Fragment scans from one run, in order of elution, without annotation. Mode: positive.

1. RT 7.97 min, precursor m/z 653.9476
99.0847	34
103.0446	43
117.0962	100
131.0755	27
157.1089	34
157.1270	39
175.1378	74
186.1285	30
205.1145	24
233.1791	28
313.2028	23
331.2158	21
361.1896	25
389.2560	27
419.2241	35
477.2726	31
535.3094	20
593.3558	30
627.4196	33
650.4398	18
651.3962	37
652.4064	22

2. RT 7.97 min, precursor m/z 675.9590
87.0499	30
99.0848	27
103.0445	57
108.0910	20
117.0967	100
157.1091	32
157.1255	41
175.1382	64
176.1381	21
186.1277	20
233.1784	45
255.1537	20
313.2050	30
347.1692	28
389.2482	22
405.2109	29
447.2931	20
521.2955	25
637.3814	32
649.4374	30
649.9301	20
672.4503	36

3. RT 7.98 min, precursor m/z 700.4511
103.0455	2
117.0968	7
131.0737	2
157.1066	1
157.1259	2
158.0803	1
175.1392	5
186.1284	3
233.1787	2
235.1192	1
331.2145	1
333.1548	2
391.1962	2
449.2376	2
507.2812	3
565.3196	2
566.3312	1
623.3617	2
671.4449	1
671.9530	2
681.4089	2
700.4505	100

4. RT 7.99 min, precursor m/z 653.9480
99.0864	26
103.0453	33
115.0796	23
117.0961	100
147.0706	15
157.1107	20
157.1261	22
175.1369	63
205.1110	21
233.1777	22
313.2039	16
361.1838	33
389.2529	30
419.2261	25
447.2988	22
477.2745	24
535.3068	24
593.3504	20
627.4216	44
627.9223	30
650.4439	17
651.3893	29

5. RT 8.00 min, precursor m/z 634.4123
87.0502	2
103.0451	2
115.0802	1
117.0952	4
157.1076	1
157.1293	1
175.1375	4
186.1275	1
233.1783	1
313.2007	2
331.2134	1
337.2392	1
375.2050	3
389.2483	1
433.2433	1
491.2864	2
549.3254	1
605.4129	2
606.4155	1
607.3691	2
631.4469	1
634.4113	100

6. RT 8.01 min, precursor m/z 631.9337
87.0506	23
99.0871	27
103.0443	28
115.0809	25
117.0958	100
157.1283	21
161.0861	23
175.1375	73
186.1289	18
219.1270	19
233.1782	36
313.2018	24
317.1609	18
337.2372	23
375.2000	37
389.2504	26
433.2441	40
491.2844	29
549.3315	17
605.4087	49
607.3669	36
628.4238	20

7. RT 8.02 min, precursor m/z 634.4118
103.0441	3
117.0955	5
157.1090	1
157.1260	1
161.0843	1
175.1368	2
186.1274	1
233.1793	1
255.1619	1
313.2006	1
317.1605	1
331.2131	1
375.2028	3
389.2550	2
433.2435	3
491.2815	2
549.3245	2
605.4070	2
605.9077	2
607.3702	2
631.4523	1
634.4118	100

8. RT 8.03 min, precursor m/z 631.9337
87.0513	29
99.0863	37
103.0431	60
117.0946	100
157.1109	36
157.1232	35
161.0876	32
175.1380	98
233.1784	25
313.2023	30
317.1596	33
353.2318	26
375.2012	43
389.2542	47
433.2394	51
491.2820	51
549.3265	61
605.4092	48
605.9070	25
607.3698	40
628.4307	32
629.4283	40

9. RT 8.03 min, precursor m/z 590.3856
87.0483	2
115.0839	2
117.0965	5
131.0753	8
175.1375	2
233.1771	2
331.2098	2
389.2550	3
411.3631	3
429.2903	2
447.2962	4
461.2834	2
505.3379	2
533.3544	2
554.2943	2
554.3719	35
554.8766	24
555.3770	12
555.8758	5
563.3760	2
587.4354	2
590.3848	100

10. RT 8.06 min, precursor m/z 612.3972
99.0874	2
108.0913	1
117.0962	5
131.0765	2
175.1379	3
176.1402	1
233.1795	2
261.2228	2
279.2357	4
280.2385	2
313.2014	1
331.1772	1
389.2171	3
447.2580	3
447.2948	2
471.3859	1
505.3020	2
563.3389	1
583.3954	4
583.9030	2
584.4000	1
612.3984	100

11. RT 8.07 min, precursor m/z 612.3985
99.0852	1
117.0593	2
117.0954	4
157.1287	2
175.1360	2
233.1815	1
255.1575	1
261.2245	1
279.2339	2
313.2021	1
389.2192	2
389.2525	1
429.2812	1
447.2609	2
447.2934	2
448.2598	1
505.2982	1
563.3440	2
583.3920	4
583.8984	3
584.4044	1
612.3983	100

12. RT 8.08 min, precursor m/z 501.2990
498.3641	4
499.2818	4
499.3450	17
499.3742	19
501.2999	100

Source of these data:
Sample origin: Mus musculus
Instrument: impact
Preparation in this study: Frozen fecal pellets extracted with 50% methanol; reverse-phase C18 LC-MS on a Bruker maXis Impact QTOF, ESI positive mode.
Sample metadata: treatment: uninfected control; method: LC-MS C18 positive ESI, maXis Impact; time: day 49 post-infection; material: feces; infection phase: post; latitude and longitude as deposited: 32.84 N, 117.26 W; extract: 50% methanol; health: healthy
Keywords: Chagas, fecal, Trypanosoma cruzi
MassIVE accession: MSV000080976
